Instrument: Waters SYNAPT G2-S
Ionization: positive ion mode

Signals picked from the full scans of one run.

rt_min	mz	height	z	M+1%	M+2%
3.26	155.952	1.8e2	-	-	-
3.26	163.018	1.4e2	-	-	-
3.34	113.071	3.1e2	-	-	-
3.34	183.194	3.1e2	-	-	-
3.34	135.118	3.0e2	-	-	-
3.34	134.060	2.3e2	-	-	-
3.34	105.070	1.9e2	-	-	-
3.39	199.181	6.6e2	-	-	-
3.39	122.096	4.0e2	-	-	-
3.39	184.045	2.5e2	-	-	-
3.39	273.166	2.3e2	-	-	-
3.39	138.091	1.9e2	-	-	-
3.39	132.066	1.8e2	-	-	-
3.47	154.984	6.6e2	-	-	-
3.47	257.066	5.1e2	-	-	-
3.47	136.972	2.8e2	-	-	-
3.47	149.096	1.5e2	-	-	-
3.53	121.040	4.2e2	-	-	-
3.53	125.072	4.2e2	-	-	-
3.53	180.105	3.6e2	-	-	-
3.53	684.198	3.4e2	-	-	-
3.53	234.093	2.7e2	-	-	-
3.53	112.987	2.7e2	-	-	-
3.53	130.159	2.1e2	-	-	-
3.53	125.107	1.6e2	-	-	-
3.58	173.078	9.9e2	-	-	-
3.58	164.108	3.0e2	-	-	-
3.58	207.032	3.0e2	-	-	-
3.58	182.057	2.6e2	-	-	-
3.58	137.071	2.3e2	-	-	-
3.58	182.962	2.0e2	-	-	-
3.64	210.111	4.7e2	-	-	-
3.64	413.135	4.1e2	-	-	-
3.64	357.169	3.6e2	-	-	-
3.64	109.101	2.5e2	-	-	-
3.64	160.077	1.8e2	-	-	-
3.64	139.086	1.7e2	-	-	-
3.70	151.061	4.5e2	-	-	-
3.70	157.084	2.7e2	-	-	-
3.70	172.094	2.5e2	-	-	-
3.70	116.108	2.0e2	-	-	-
3.70	283.262	1.8e2	-	-	-
3.78	281.054	4.7e2	-	-	-
3.78	136.062	4.4e2	-	-	-
3.78	758.220	3.2e2	-	-	-
3.78	152.071	2.4e2	-	-	-
3.78	104.108	2.2e2	-	-	-
3.78	133.101	1.9e2	-	-	-
3.78	130.086	1.8e2	-	-	-
3.83	182.190	1.0e3	-	-	-
3.83	215.126	5.5e2	-	-	-
3.83	158.964	4.5e2	-	-	-
3.83	179.089	3.5e2	-	-	-
3.83	253.107	2.8e2	-	-	-
3.83	264.934	1.9e2	-	-	-
3.89	121.029	3.7e2	-	-	-
3.89	121.101	2.8e2	-	-	-
3.89	181.121	2.4e2	-	-	-
3.89	150.044	2.2e2	-	-	-
3.89	153.004	2.0e2	-	-	-
3.96	251.019	5.9e2	-	-	-
3.96	157.044	4.3e2	-	-	-
3.96	220.083	3.2e2	-	-	-
3.96	164.930	2.6e2	-	-	-
3.96	141.983	1.8e2	-	-	-
4.01	257.063	3.7e2	-	-	-
4.01	187.125	2.4e2	-	-	-
4.01	233.078	2.3e2	-	-	-
4.01	150.027	1.9e2	-	-	-
4.01	131.085	1.8e2	-	-	-
4.09	140.002	3.3e2	-	-	-
4.09	180.103	2.9e2	-	-	-
4.09	215.088	2.7e2	-	-	-
4.09	208.133	2.6e2	-	-	-
4.09	293.100	2.2e2	-	-	-
4.09	295.066	2.1e2	-	-	-
4.09	204.960	2.0e2	-	-	-
4.09	154.088	1.9e2	-	-	-
4.15	176.109	3.1e2	-	-	-
4.15	186.033	2.8e2	-	-	-
4.15	318.910	2.5e2	-	-	-
4.15	124.039	2.3e2	-	-	-
4.23	221.895	3.5e2	-	-	-
4.23	163.038	2.2e2	-	-	-
4.28	217.107	6.0e2	-	-	-
4.28	158.097	5.3e2	-	-	-
4.28	127.956	4.1e2	-	-	-
4.28	199.183	3.5e2	-	-	-
4.28	208.169	3.0e2	-	-	-
4.28	686.199	2.5e2	-	-	-
4.28	209.115	2.4e2	-	-	-
4.28	172.018	2.2e2	-	-	-
4.28	333.023	1.4e2	-	-	-
4.34	138.989	5.2e2	-	-	-
4.34	165.041	4.2e2	-	-	-
4.34	124.076	2.2e2	-	-	-
4.34	136.113	2.1e2	-	-	-
4.34	109.989	2.0e2	-	-	-
4.34	174.980	2.0e2	-	-	-
4.34	133.077	2.0e2	-	-	-
4.34	145.966	1.9e2	-	-	-
4.39	105.954	5.5e2	-	-	-
4.39	235.168	5.4e2	-	-	-
4.39	257.144	4.9e2	-	-	-
4.39	164.130	3.2e2	-	-	-
4.39	180.108	3.0e2	-	-	-
4.39	218.934	2.2e2	-	-	-
4.39	136.931	1.6e2	-	-	-
4.45	118.032	3.3e2	-	-	-
4.45	141.072	2.0e2	-	-	-
4.45	283.262	2.0e2	-	-	-
4.45	142.962	1.8e2	-	-	-
4.45	355.069	1.3e2	-	-	-
4.50	215.020	3.4e2	-	-	-
4.50	157.081	2.8e2	-	-	-
4.50	138.092	2.6e2	-	-	-
4.50	429.239	2.5e2	-	-	-
4.50	224.912	2.5e2	-	-	-
4.50	128.954	2.3e2	-	-	-
4.50	203.232	2.1e2	-	-	-
4.50	232.918	1.5e2	-	-	-
4.58	684.202	4.3e2	-	-	-
4.58	251.020	4.0e2	-	-	-
4.58	117.070	3.1e2	-	-	-
4.58	180.031	3.1e2	-	-	-
4.58	316.952	2.8e2	-	-	-
4.58	141.983	2.7e2	-	-	-
4.58	172.040	2.2e2	-	-	-
4.64	172.978	5.5e2	-	-	-
4.64	186.035	5.0e2	-	-	-
4.64	165.912	3.9e2	-	-	-
4.64	238.973	3.5e2	-	-	-
4.64	159.116	2.6e2	-	-	-
4.64	135.030	2.5e2	-	-	-
4.64	109.102	2.3e2	-	-	-
4.64	242.949	2.0e2	-	-	-
4.64	319.005	1.4e2	-	-	-
4.69	257.148	6.2e2	-	-	-
4.69	365.104	3.7e2	-	-	-
4.69	141.972	1.7e2	-	-	-
4.69	116.927	1.6e2	-	-	-
4.75	157.046	3.3e2	-	-	-
4.75	163.061	2.8e2	-	-	-
4.75	230.926	2.8e2	-	-	-
4.79	170.097	4.9e2	-	-	-
4.79	133.065	3.4e2	-	-	-
4.79	205.026	3.1e2	-	-	-
4.79	166.962	2.7e2	-	-	-
4.79	312.893	2.5e2	-	-	-
4.79	164.930	2.5e2	-	-	-
4.79	166.035	1.8e2	-	-	-
4.87	166.959	3.6e2	-	-	-
4.87	257.141	3.0e2	-	-	-
4.87	159.059	2.6e2	-	-	-
4.87	154.029	2.4e2	-	-	-
4.87	238.124	2.0e2	-	-	-
4.87	182.935	1.8e2	-	-	-
4.93	180.977	4.7e2	-	-	-
4.93	235.046	4.5e2	-	-	-
4.93	275.049	4.2e2	-	-	-
4.93	127.957	3.7e2	-	-	-
4.93	195.119	3.1e2	-	-	-
4.93	253.108	2.3e2	-	-	-
4.93	100.932	2.2e2	-	-	-
4.93	163.074	1.9e2	-	-	-
4.93	141.983	1.8e2	-	-	-
5.00	229.141	3.9e2	-	-	-
5.00	204.961	3.3e2	-	-	-
5.00	203.084	3.2e2	-	-	-
5.00	273.168	2.8e2	-	-	-
5.00	130.966	2.7e2	-	-	-
5.00	222.928	2.5e2	-	-	-
5.00	182.058	2.4e2	-	-	-
5.00	239.123	1.7e2	-	-	-
5.00	209.115	1.2e2	-	-	-
5.05	165.039	2.6e2	-	-	-
5.05	196.960	2.4e2	-	-	-
5.05	121.040	2.3e2	-	-	-
5.05	138.128	2.1e2	-	-	-
5.05	168.984	1.9e2	-	-	-
5.05	203.107	1.5e2	-	-	-
5.05	250.119	1.4e2	-	-	-
5.11	140.961	6.3e2	-	-	-
5.11	158.964	4.2e2	-	-	-
5.11	536.162	2.3e2	-	-	-
5.11	304.896	2.1e2	-	-	-
5.11	136.972	1.8e2	-	-	-
5.11	112.968	1.6e2	-	-	-
5.19	397.161	3.0e2	-	-	-
5.19	122.925	3.0e2	-	-	-
5.19	236.905	2.7e2	-	-	-
5.19	143.035	2.1e2	-	-	-
5.19	104.107	2.0e2	-	-	-
5.19	181.121	1.8e2	-	-	-
5.19	154.989	1.6e2	-	-	-
5.19	139.964	1.4e2	-	-	-
5.19	125.109	1.3e2	-	-	-
5.24	193.931	5.7e2	-	-	-
5.24	251.018	5.5e2	-	-	-
5.24	112.953	5.1e2	-	-	-
5.24	288.920	3.4e2	-	-	-
5.24	179.106	2.7e2	-	-	-
5.24	151.086	1.8e2	-	-	-
5.32	105.954	5.6e2	-	-	-
5.32	177.128	5.4e2	-	-	-
5.32	131.975	4.4e2	-	-	-
5.32	413.264	3.5e2	-	-	-
5.32	157.083	2.9e2	-	-	-
5.32	210.112	2.8e2	-	-	-
5.32	190.944	2.7e2	-	-	-
5.32	172.153	2.6e2	-	-	-
5.32	610.181	2.5e2	-	-	-
5.38	144.024	1.3e3	-	-	-
5.38	224.955	2.7e2	-	-	-
5.38	248.963	2.5e2	-	-	-
5.38	250.926	2.1e2	-	-	-
5.38	101.018	1.9e2	-	-	-
5.38	140.093	1.8e2	-	-	-
5.38	110.008	1.8e2	-	-	-
5.38	135.029	1.7e2	-	-	-
5.38	139.076	1.3e2	-	-	-
5.46	180.038	9.9e2	-	-	-
5.46	130.992	5.9e2	-	-	-
5.46	182.037	5.5e2	-	-	-
5.46	241.061	4.6e2	-	-	-
5.46	140.003	3.3e2	-	-	-
5.46	100.957	3.0e2	-	-	-
5.46	257.063	1.9e2	-	-	-
5.46	162.035	1.2e2	-	-	-
5.51	234.949	7.4e2	-	-	-
5.51	222.001	1.9e2	-	-	-
5.51	125.024	1.5e2	-	-	-
5.51	355.073	1.3e2	-	-	-
5.57	179.064	3.3e2	-	-	-
5.57	138.056	2.8e2	-	-	-
5.57	126.973	2.2e2	-	-	-
5.57	333.020	2.0e2	-	-	-
5.57	113.985	2.0e2	-	-	-
5.63	132.048	9.8e2	-	-	-
5.63	157.975	8.2e2	-	-	-
5.63	217.107	6.4e2	-	-	-
5.63	115.950	3.2e2	-	-	-
5.63	200.925	3.2e2	-	-	-
5.68	162.009	7.8e2	-	-	-
5.68	144.982	6.3e2	-	-	-
5.68	127.956	4.2e2	-	-	-
5.68	109.989	3.3e2	-	-	-
5.68	116.948	3.2e2	-	-	-
5.68	230.928	2.7e2	-	-	-
5.68	232.917	2.7e2	-	-	-
5.68	130.009	2.4e2	-	-	-
5.68	123.080	1.3e2	-	-	-
5.76	173.985	7.7e2	-	-	-
5.76	172.095	3.7e2	-	-	-
5.76	115.980	3.4e2	-	-	-
5.76	242.948	3.3e2	-	-	-
5.76	133.927	3.3e2	-	-	-
5.76	218.936	2.9e2	-	-	-
5.76	180.030	2.4e2	-	-	-
5.76	134.072	2.2e2	-	-	-
5.76	203.230	1.6e2	-	-	-
5.82	163.018	4.7e2	-	-	-
5.82	104.009	3.4e2	-	-	-
5.82	180.104	2.9e2	-	-	-
5.82	758.223	2.8e2	-	-	-
5.82	140.991	2.5e2	-	-	-
5.82	187.126	2.2e2	-	-	-
5.82	181.086	1.3e2	-	-	-
5.88	219.173	2.9e2	-	-	-
5.88	190.933	2.8e2	-	-	-
5.88	685.198	2.7e2	-	-	-
5.88	222.927	2.3e2	-	-	-
5.88	258.887	1.9e2	-	-	-
5.88	244.865	1.8e2	-	-	-
5.88	101.008	1.6e2	-	-	-
5.88	209.152	1.4e2	-	-	-
5.93	159.970	6.2e2	-	-	-
5.93	251.018	5.0e2	-	-	-
5.93	214.915	4.2e2	-	-	-
5.93	218.868	2.9e2	-	-	-
5.93	136.932	2.6e2	-	-	-
5.93	128.956	1.8e2	-	-	-
5.93	536.159	1.5e2	-	-	-
5.98	136.076	5.7e2	-	-	-
5.98	303.032	2.8e2	-	-	-
5.98	200.926	2.7e2	-	-	-
5.98	148.086	2.2e2	-	-	-
5.98	122.925	2.2e2	-	-	-
5.98	759.217	2.1e2	-	-	-
5.98	134.061	1.9e2	-	-	-
5.98	136.972	1.5e2	-	-	-
6.04	173.962	4.8e2	-	-	-
6.04	248.966	4.8e2	-	-	-
6.04	179.088	3.8e2	-	-	-
6.04	253.107	3.1e2	-	-	-
6.04	234.928	2.3e2	-	-	-
6.04	218.902	1.3e2	-	-	-
6.11	131.930	6.2e2	-	-	-
6.11	164.007	4.3e2	-	-	-
6.11	241.064	3.8e2	-	-	-
6.11	155.952	3.6e2	-	-	-
6.11	119.084	3.5e2	-	-	-
6.11	163.969	2.8e2	-	-	-
6.11	158.973	2.8e2	-	-	-
6.11	106.951	2.4e2	-	-	-
6.11	159.057	2.1e2	-	-	-
6.11	165.966	1.4e2	-	-	-
6.16	217.104	9.7e2	-	-	-
6.16	173.074	4.1e2	-	-	-
6.16	138.964	4.0e2	-	-	-
6.16	256.929	3.8e2	-	-	-
6.16	376.262	2.2e2	-	-	-
6.16	100.075	2.2e2	-	-	-
6.16	273.168	2.2e2	-	-	-
6.16	138.987	2.0e2	-	-	-
6.16	318.862	1.5e2	-	-	-
6.22	104.992	7.8e2	-	-	-
6.22	250.921	5.3e2	-	-	-
6.22	758.212	3.0e2	-	-	-
6.22	226.951	2.8e2	-	-	-
6.22	140.001	2.6e2	-	-	-
6.22	112.987	2.6e2	-	-	-
6.22	239.122	2.1e2	-	-	-
6.22	133.101	1.6e2	-	-	-
6.22	149.096	1.2e2	-	-	-
6.28	207.032	2.1e2	-	-	-
6.28	174.043	2.0e2	-	-	-
6.28	198.984	1.3e2	-	-	-
6.34	240.883	6.9e2	-	-	-
6.34	115.950	3.8e2	-	-	-
6.34	152.980	2.8e2	-	-	-
6.34	316.954	2.8e2	-	-	-
6.34	274.895	2.7e2	-	-	-
6.34	292.902	2.6e2	-	-	-
6.34	150.027	2.4e2	-	-	-
6.34	236.905	1.8e2	-	-	-
6.34	100.933	1.8e2	-	-	-
6.34	209.082	1.8e2	-	-	-
6.41	214.915	4.4e2	-	-	-
6.41	133.014	3.2e2	-	-	-
6.41	215.125	2.5e2	-	-	-
6.41	295.066	2.2e2	-	-	-
6.41	296.917	2.2e2	-	-	-
6.41	154.030	2.0e2	-	-	-
6.41	222.929	1.9e2	-	-	-
6.41	163.060	1.7e2	-	-	-
6.41	138.056	1.5e2	-	-	-
6.41	186.185	1.4e2	-	-	-
6.46	302.937	4.8e2	-	-	-
6.46	140.960	4.5e2	-	-	-
6.46	180.032	4.3e2	-	-	-
6.46	365.105	2.6e2	-	-	-
6.46	204.958	2.4e2	-	-	-
6.46	140.004	2.4e2	-	-	-
6.46	308.878	2.3e2	-	-	-
6.54	228.933	8.6e2	-	-	-
6.54	220.934	6.8e2	-	-	-
6.54	112.053	4.6e2	-	-	-
6.54	288.921	4.3e2	-	-	-
6.54	130.965	3.2e2	-	-	-
6.54	216.944	2.4e2	-	-	-
6.54	283.263	1.8e2	-	-	-
6.60	122.981	2.0e3	-	-	-
6.60	257.067	3.8e2	-	-	-
6.60	209.927	3.2e2	-	-	-
6.60	116.948	3.1e2	-	-	-
6.60	237.222	1.9e2	-	-	-
6.65	149.024	9.4e2	-	-	-
6.65	264.934	3.5e2	-	-	-
6.65	102.968	2.7e2	-	-	-
6.65	163.075	2.6e2	-	-	-
6.65	135.081	2.2e2	-	-	-
6.65	190.945	1.8e2	-	-	-
6.65	270.918	1.6e2	-	-	-
6.65	130.087	1.6e2	-	-	-
6.65	685.208	1.4e2	-	-	-
6.65	140.991	1.3e2	-	-	-
6.72	158.097	5.0e2	-	-	-
6.72	219.084	4.4e2	-	-	-
6.72	257.146	4.0e2	-	-	-
6.72	248.961	3.2e2	-	-	-
6.72	179.088	3.2e2	-	-	-
6.72	256.895	2.0e2	-	-	-
6.72	206.918	1.9e2	-	-	-
6.72	134.072	1.4e2	-	-	-
6.72	116.927	1.2e2	-	-	-
6.75	138.992	5.8e2	-	-	-
6.75	186.034	3.9e2	-	-	-
6.75	238.126	2.4e2	-	-	-
6.75	250.925	2.4e2	-	-	-
6.75	180.979	1.7e2	-	-	-
6.75	245.865	1.6e2	-	-	-
6.75	182.968	1.6e2	-	-	-
6.75	158.156	1.3e2	-	-	-
6.80	154.978	1.0e3	-	-	-
6.80	168.998	5.6e2	-	-	-
6.80	235.046	3.6e2	-	-	-
6.80	248.863	2.9e2	-	-	-
6.80	312.891	2.9e2	-	-	-
6.80	165.913	2.9e2	-	-	-
